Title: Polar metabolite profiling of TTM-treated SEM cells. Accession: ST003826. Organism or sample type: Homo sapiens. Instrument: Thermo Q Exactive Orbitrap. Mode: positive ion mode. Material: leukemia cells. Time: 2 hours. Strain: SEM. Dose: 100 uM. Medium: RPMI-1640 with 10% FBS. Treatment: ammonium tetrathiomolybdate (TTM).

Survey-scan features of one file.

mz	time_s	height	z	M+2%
153.091	501	6.3e5	-	-
228.051	501	5.3e5	-	-
326.126	501	4.9e5	-	-
501.055	501	4.5e5	-	-
202.091	501	3.7e5	-	-
442.061	501	3.4e5	-	-
285.061	501	2.8e5	-	-
239.067	501	2.5e5	-	-
285.109	502	8.0e5	-	-
354.084	502	4.0e5	-	-
266.124	502	3.9e5	-	-
363.121	502	2.8e5	-	-
136.061	502	2.7e5	-	-
286.056	502	2.4e5	-	-
155.088	502	2.3e5	-	-
385.125	502	2.2e5	-	-
384.093	502	1.8e5	-	-
446.130	503	3.2e5	-	-
287.088	505	8.0e5	-	-
345.093	505	2.8e5	-	-
231.048	505	2.5e5	-	-
144.175	505	2.4e5	-	-
566.001	505	2.3e5	-	-
426.162	505	1.9e5	-	-
181.061	505	1.8e5	-	-
216.098	506	2.8e5	-	-
96.081	506	1.4e5	-	-
324.129	507	8.1e5	-	-
221.085	507	5.3e5	-	-
263.124	507	3.7e5	-	-
305.107	507	2.3e5	-	-
189.051	507	1.9e5	-	-
191.165	507	1.5e5	-	-
332.147	508	2.4e5	-	-
310.114	510	8.4e5	-	-
332.065	510	7.6e5	-	-
300.120	510	3.5e5	-	-
462.363	510	2.0e5	-	-
178.123	510	1.9e5	-	-
416.998	511	2.8e5	-	-
